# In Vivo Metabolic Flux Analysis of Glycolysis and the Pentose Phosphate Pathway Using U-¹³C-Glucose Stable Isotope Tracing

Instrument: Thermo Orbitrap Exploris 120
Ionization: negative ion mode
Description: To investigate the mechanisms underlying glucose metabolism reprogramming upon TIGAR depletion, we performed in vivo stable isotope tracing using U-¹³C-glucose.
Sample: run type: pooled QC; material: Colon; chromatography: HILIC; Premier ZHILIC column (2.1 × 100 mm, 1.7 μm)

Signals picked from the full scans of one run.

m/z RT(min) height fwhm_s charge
858.3194 3.22 3.5e4 2 -
566.5282 3.22 3.5e4 2 -
536.5774 3.22 3.5e4 2 -
606.5162 3.22 3.4e4 2 -
874.2922 3.22 3.3e4 2 -
478.6189 3.22 3.2e4 2 -
548.5571 3.22 3.2e4 2 -
532.5832 3.22 3.2e4 2 -
460.6476 3.22 3.2e4 2 -
494.5931 3.22 3.1e4 2 -
842.3466 3.22 3.0e4 2 -
612.5069 3.22 2.9e4 2 -
590.5424 3.22 2.8e4 2 -
876.2880 3.22 2.8e4 2 -
518.6063 3.22 2.8e4 2 -
403.1426 3.22 2.8e4 3 -
862.3125 3.22 2.7e4 2 -
878.2837 3.22 2.7e4 2 -
578.5621 3.22 2.7e4 2 1
596.5332 3.22 2.6e4 2 -
458.6505 3.22 2.6e4 2 -
856.3246 3.22 2.5e4 2 -
576.5651 3.22 2.5e4 2 -
568.5254 3.22 2.3e4 3 -
844.3420 3.22 2.3e4 2 -
554.5487 3.22 2.3e4 2 -
586.5219 3.22 2.3e4 2 -
846.3401 3.22 2.3e4 2 -
588.5190 3.22 2.2e4 2 -
890.2650 3.22 2.2e4 3 -
622.4903 3.22 2.2e4 2 -
508.5697 3.22 2.2e4 3 -
403.1205 3.22 2.2e4 3 -
516.6093 3.22 2.1e4 2 -
462.6451 3.22 2.1e4 2 -
662.4516 3.22 2.1e4 2 -
640.4607 3.22 2.1e4 3 -
872.2966 3.22 2.0e4 2 -
660.4569 3.22 2.0e4 2 -
602.4966 3.22 2.0e4 2 -
455.0849 3.23 2.7e5 4 1
504.2634 3.23 1.2e5 4 1
437.0742 3.23 6.7e4 3 1
454.0884 3.23 6.7e4 4 -
462.1916 3.23 5.3e4 3 1
650.2467 3.23 3.6e4 3 1
423.0585 3.23 3.4e4 4 -
446.1415 3.23 3.4e4 3 -
467.1924 3.23 3.4e4 3 -
793.3373 3.24 3.6e4 4 1
632.3304 3.25 3.6e4 4 1
770.4002 3.25 2.1e4 10 2
404.1325 3.26 1.3e5 4 1
491.1536 3.26 6.0e4 4 1
679.2200 3.26 2.6e4 9 2
976.3050 3.26 2.3e4 13 -
394.9900 3.27 2.8e5 4 1
696.3207 3.27 2.8e4 8 -
730.2357 3.27 2.7e4 10 1
410.9675 3.27 2.5e4 4 -
836.7508 3.27 2.3e4 4 2
461.9900 3.27 2.1e4 6 3
782.3398 3.27 2.0e4 5 -
836.6740 3.28 8.2e4 6 3
783.0052 3.28 3.8e4 6 1
515.9922 3.28 3.7e4 6 1
1049.3532 3.28 3.6e4 6 -
978.6815 3.28 3.6e4 6 -
978.0158 3.28 3.4e4 6 1
697.9969 3.28 3.3e4 6 -
692.6699 3.28 3.1e4 6 1
676.3331 3.28 3.0e4 6 -
783.6708 3.28 2.8e4 6 3
516.6581 3.28 2.4e4 6 3
785.6683 3.28 2.3e4 6 3
659.9971 3.28 2.3e4 6 -
551.3280 3.28 2.3e4 5 -
730.6688 3.28 2.3e4 5 3
1015.3479 3.28 2.3e4 4 1
1033.6805 3.28 2.3e4 6 -
765.3372 3.28 2.2e4 6 -
677.6652 3.28 2.2e4 7 -
848.0153 3.28 2.1e4 8 -
838.0053 3.29 1.6e5 6 1
836.0085 3.29 1.1e5 6 1
838.6714 3.29 9.8e4 6 3
695.3324 3.29 8.8e4 6 -
695.9982 3.29 7.7e4 6 -
693.3357 3.29 7.0e4 6 1
837.5058 3.29 6.5e4 6 1
872.6751 3.29 4.5e4 6 -
840.9934 3.29 4.4e4 7 1
834.6772 3.29 3.7e4 6 3
497.6588 3.29 3.6e4 6 -
943.5126 3.29 3.3e4 6 2
942.0151 3.29 3.1e4 6 2
871.3437 3.29 2.9e4 6 1
552.6590 3.29 2.8e4 5 -
890.5095 3.29 2.8e4 4 2
1016.0143 3.29 2.6e4 5 1
500.9871 3.29 2.5e4 5 -
766.0031 3.29 2.5e4 6 -
801.3391 3.29 2.5e4 6 -
676.9989 3.29 2.4e4 6 -
925.0159 3.29 2.3e4 6 -
658.6653 3.29 2.3e4 5 -
642.3289 3.29 2.3e4 5 -
834.0111 3.29 2.3e4 6 -
640.9976 3.29 2.3e4 4 -
695.6565 3.29 2.2e4 7 -
641.6632 3.29 2.2e4 4 -
802.6694 3.29 2.1e4 5 -
844.3120 3.29 2.0e4 6 -
728.1517 3.30 1.1e5 5 1
694.6668 3.30 1.0e5 6 -
694.0011 3.30 8.3e4 6 -
696.6641 3.30 6.7e4 6 -
873.3408 3.30 4.9e4 4 1
697.3299 3.30 4.5e4 6 -
872.0095 3.30 4.3e4 5 1
462.9890 3.30 3.9e4 6 -
730.0022 3.30 3.6e4 5 1
926.3437 3.30 3.4e4 5 -
982.0097 3.30 3.3e4 6 -
409.9857 3.30 3.1e4 6 1
945.5088 3.30 3.1e4 5 2
784.3370 3.30 2.8e4 6 -
464.9853 3.30 2.6e4 6 1
500.3220 3.30 2.6e4 6 -
1048.6871 3.30 2.5e4 6 1
931.7588 3.30 2.5e4 4 2
803.3357 3.30 2.4e4 4 -
835.5089 3.30 2.4e4 6 -
678.3304 3.30 2.4e4 7 -
517.3241 3.30 2.3e4 6 -
840.3254 3.30 2.3e4 7 3
427.6532 3.30 2.3e4 5 -
1014.6822 3.30 2.2e4 6 1
694.9932 3.30 2.1e4 7 -
942.6801 3.30 2.1e4 5 3
553.3250 3.30 2.1e4 6 -
767.3338 3.30 2.1e4 6 -
786.9996 3.30 2.1e4 5 -
697.6509 3.30 2.0e4 7 -
842.3172 3.30 2.0e4 7 -
463.9877 3.30 2.0e4 7 -
979.3471 3.31 4.3e4 6 1
498.3245 3.31 4.1e4 6 -
836.5074 3.31 4.0e4 6 -
499.6562 3.31 3.8e4 6 -
498.9899 3.31 3.8e4 6 -
838.3298 3.31 3.2e4 8 -
837.7502 3.31 2.6e4 6 2
659.3314 3.31 2.5e4 6 -
551.9933 3.31 2.3e4 6 -
841.3341 3.31 2.3e4 6 -
982.6743 3.31 2.3e4 7 -
766.6684 3.31 2.2e4 6 -
945.2548 3.31 2.2e4 6 2
928.3411 3.31 2.2e4 6 -
1032.3516 3.31 2.1e4 6 1
578.1844 3.31 2.0e4 4 -
842.9823 3.32 2.2e4 7 1
929.0079 3.32 2.1e4 6 1
396.1233 3.33 9.6e4 4 1
557.1846 3.34 3.3e4 4 1
696.9856 3.34 2.5e4 8 -
595.1418 3.35 2.7e4 4 -
709.7323 3.35 2.0e4 8 -
429.1259 3.36 1.1e5 3 1
465.1030 3.36 1.1e5 3 1
462.0667 3.36 3.8e4 9 -
404.9419 3.36 3.7e4 4 -
440.8723 3.36 2.8e4 8 1
411.1269 3.36 2.5e4 3 -
874.2898 3.37 2.8e4 2 -
626.4839 3.37 2.7e4 3 -
566.5282 3.37 2.5e4 3 -
876.2878 3.37 2.4e4 2 -
628.4807 3.37 2.1e4 3 -
554.5487 3.37 2.1e4 3 -
610.5101 3.38 4.9e4 3 -
534.5802 3.38 4.7e4 3 -
608.5133 3.38 4.1e4 3 -
550.5545 3.38 4.1e4 3 -
476.6222 3.38 4.0e4 3 -
552.5519 3.38 4.0e4 3 -
594.5365 3.38 3.8e4 3 -
592.5394 3.38 3.8e4 3 -
536.5777 3.38 3.8e4 3 -
478.6188 3.38 3.5e4 3 -
624.4870 3.38 3.4e4 3 -
492.5958 3.38 3.4e4 3 -
414.8873 3.38 3.3e4 2 -
532.5836 3.38 3.2e4 3 -
474.6239 3.38 3.2e4 3 -
518.6063 3.38 3.0e4 2 -
494.5930 3.38 2.8e4 3 -
490.5986 3.38 2.8e4 3 -
520.6034 3.38 2.8e4 2 -
